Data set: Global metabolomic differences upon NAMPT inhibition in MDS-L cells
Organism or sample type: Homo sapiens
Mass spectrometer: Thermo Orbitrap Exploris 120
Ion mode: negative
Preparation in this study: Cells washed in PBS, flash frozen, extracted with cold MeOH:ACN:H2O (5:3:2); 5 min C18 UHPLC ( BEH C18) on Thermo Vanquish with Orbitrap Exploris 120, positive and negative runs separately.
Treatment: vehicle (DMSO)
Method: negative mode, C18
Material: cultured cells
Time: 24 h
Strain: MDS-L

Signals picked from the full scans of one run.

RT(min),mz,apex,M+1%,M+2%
2.21,545.264,6.3e4,-,-
2.21,473.385,3.8e5,-,-
2.21,318.905,1.9e5,-,-
2.21,488.895,1.6e5,-,-
2.21,611.402,1.5e5,-,-
2.21,413.231,5.6e4,-,-
2.22,426.877,3.7e5,-,-
2.22,269.212,3.5e5,-,-
2.22,311.223,3.2e5,19,-
2.22,405.304,2.4e5,-,-
2.22,432.868,2.1e5,-,-
2.22,316.908,1.5e5,-,-
2.22,474.879,1.3e5,-,-
2.22,476.876,1.2e5,-,-
2.22,411.234,1.1e5,-,-
2.22,464.851,1.1e5,-,-
2.22,450.271,1.1e5,-,-
2.22,320.902,1.0e5,-,-
2.22,253.217,7.8e4,-,-
2.22,654.360,7.5e4,-,-
2.22,351.231,3.2e5,-,-
2.22,391.289,2.7e5,-,-
2.22,419.283,2.4e5,-,-
2.22,535.413,1.5e5,-,-
2.22,155.874,1.4e5,-,-
2.22,137.892,1.0e5,-,-
2.22,199.098,6.9e4,-,-
2.22,385.260,6.7e4,-,-
2.22,153.869,6.3e4,-,-
2.22,174.887,6.2e4,-,-
2.22,225.796,6.1e4,-,-
2.22,580.361,4.8e4,-,-
2.23,623.347,3.7e5,36,-
2.23,641.358,3.1e5,52,-
2.23,160.936,3.0e5,-,-
2.23,293.153,3.0e5,-,-
2.23,145.051,1.8e5,-,-
2.23,447.170,1.7e5,-,-
2.23,317.131,1.7e5,-,-
2.23,615.502,1.2e5,-,-
2.23,601.451,1.1e5,-,-
2.23,160.038,9.8e4,-,-
2.23,489.344,9.7e4,-,-
2.23,481.115,8.5e4,-,-
2.23,501.110,7.0e4,-,-
2.23,199.061,6.1e4,-,-
2.23,289.166,5.4e4,-,-
2.23,731.568,3.7e5,57,-
2.23,135.895,2.8e5,-,-
2.23,342.153,2.5e5,-,-
2.23,397.254,2.0e5,-,-
2.23,132.900,1.7e5,-,-
2.23,841.502,1.6e5,43,-
2.23,241.217,1.6e5,-,-
2.23,513.434,1.5e5,-,-
2.23,447.236,1.1e5,-,-
2.23,284.268,1.1e5,-,-
2.23,355.153,1.0e5,-,-
2.23,521.220,9.7e4,-,-
2.23,169.834,6.2e4,-,-
2.23,378.301,5.5e4,-,-
2.24,698.471,1.3e5,-,-
2.24,791.486,1.2e5,52,-
2.24,381.259,1.2e5,-,-
2.24,287.114,7.6e4,-,-
2.24,329.161,7.1e4,-,-
2.24,347.171,4.5e4,-,-
2.24,348.203,2.7e5,-,-
2.24,403.325,2.5e5,-,-
2.24,136.863,2.0e5,-,-
2.24,349.055,1.7e5,-,-
2.24,617.482,1.5e5,-,-
2.24,738.508,1.1e5,-,-
2.24,786.529,1.0e5,-,-
2.24,167.837,9.8e4,-,-
2.24,472.257,9.6e4,-,-
2.24,506.137,8.6e4,-,-
2.24,331.140,7.2e4,-,-
2.24,497.261,6.9e4,-,-
2.24,345.155,6.4e4,-,-
2.24,839.563,6.1e4,-,-
2.24,373.297,4.6e4,-,-
2.24,329.288,3.2e5,-,-
2.24,446.242,2.4e5,-,-
2.24,611.037,2.3e5,-,-
2.24,441.263,2.1e5,-,-
2.24,720.497,2.0e5,45,-
2.24,418.344,2.0e5,-,-
2.24,342.173,2.0e5,-,-
2.24,701.594,1.6e5,-,-
2.24,597.022,1.6e5,-,-
2.24,325.238,1.6e5,-,-
2.24,474.388,1.6e5,-,-
2.24,749.532,1.5e5,-,-
2.24,594.376,1.4e5,-,-
2.24,911.565,1.2e5,-,-
2.24,403.138,1.1e5,-,-
2.24,586.993,1.0e5,-,-
2.24,913.580,9.6e4,-,-
2.24,229.108,8.6e4,-,-
2.24,765.527,8.4e4,-,-
2.24,423.145,6.8e4,-,-
2.24,417.322,5.8e4,-,-
2.24,586.532,5.7e4,-,-
2.25,861.550,1.7e5,69,-
2.25,837.547,1.0e5,-,-
2.25,301.129,9.5e4,-,-
2.25,310.178,8.9e4,-,-
2.25,267.197,7.8e4,-,-
2.25,83.025,2.3e5,-,-
2.25,253.142,1.9e5,-,-
2.25,579.412,1.8e5,-,-
2.25,711.479,1.5e5,134,-
2.25,817.503,1.4e5,-,-
2.25,864.569,1.2e5,-,-
2.25,725.491,1.0e5,-,-
2.25,345.168,9.8e4,-,-
2.25,685.463,9.6e4,-,-
2.25,909.550,7.2e4,-,-
2.25,113.061,6.5e4,-,-
2.25,165.041,5.9e4,-,-
2.25,859.534,5.1e4,-,-
2.25,437.347,4.8e4,-,-
2.26,96.970,3.0e5,-,-
2.26,315.145,8.3e4,-,-
2.26,85.030,8.0e4,-,-
2.26,433.167,7.8e4,-,-
2.26,388.155,2.0e5,-,-
2.26,463.166,1.5e5,-,-
2.26,712.988,1.2e5,-,-
2.27,471.264,2.7e5,-,-
2.27,426.188,2.4e5,-,-
2.27,120.032,1.9e5,-,-
2.27,912.569,9.1e4,-,-
2.27,645.532,8.8e4,-,-
2.27,443.259,7.9e4,-,-
2.27,317.124,6.8e4,-,-
2.27,491.191,6.8e4,-,-
2.27,393.313,6.4e4,-,-
2.27,818.505,5.6e4,-,-
2.27,239.165,9.9e4,-,-
2.27,481.302,8.6e4,-,-
2.27,307.159,8.0e4,-,-
2.27,455.277,7.6e4,-,-
2.27,889.572,7.4e4,-,-
2.27,381.241,4.9e4,-,-
2.27,114.020,4.3e4,-,-
2.28,136.863,2.4e5,-,-
2.28,583.187,7.6e4,-,-
2.28,307.205,6.9e4,-,-
2.28,327.254,3.8e5,-,-
2.28,843.518,1.3e5,50,-
2.28,441.253,7.8e4,-,-
2.28,143.035,7.4e4,-,-
2.28,587.239,6.3e4,-,-
2.28,406.307,5.4e4,-,-
2.28,128.933,5.1e4,-,-
2.28,397.226,1.3e5,-,-
2.28,379.244,1.1e5,-,-
2.28,271.192,9.9e4,-,-
2.28,433.335,8.8e4,-,-
2.28,383.280,6.5e4,-,-
2.28,367.168,6.1e4,-,-
2.28,424.273,5.8e4,-,-
2.28,73.030,5.7e4,-,-
2.28,700.484,5.4e4,-,-
2.28,487.268,3.8e4,-,-
2.29,417.172,8.7e4,-,-
2.29,417.212,6.5e4,-,-
2.29,212.979,5.5e4,-,-
2.29,115.004,4.8e4,-,-
2.29,135.042,4.4e4,-,-
2.29,248.080,3.7e5,35,-
2.29,368.266,3.3e5,-,-
2.29,698.973,1.0e5,72,-
2.29,422.151,6.1e4,-,-
2.29,256.846,5.3e4,-,-
2.29,122.025,5.0e4,-,-
2.29,511.313,4.6e4,-,-
2.29,94.925,4.5e4,-,-
2.29,134.047,4.1e4,-,-
2.29,243.160,4.1e4,-,-
2.29,677.549,4.0e4,-,-
2.29,859.534,3.7e4,-,-
2.30,125.900,3.6e5,-,-
2.30,116.972,1.8e5,-,-
2.30,724.486,1.2e5,-,-
2.30,677.449,1.1e5,-,-
2.30,78.959,6.3e4,-,-
2.30,146.962,4.8e4,-,-
2.30,285.098,4.3e4,-,-
2.30,377.272,4.1e4,-,-
2.30,136.863,2.4e5,-,-
2.30,561.437,7.3e4,-,-
2.30,68.014,5.7e4,-,-
2.30,113.024,3.7e4,-,-
2.30,96.009,3.7e4,-,-
2.31,221.155,3.9e5,-,-
2.31,340.203,1.7e5,-,-
2.31,241.996,7.7e4,-,-
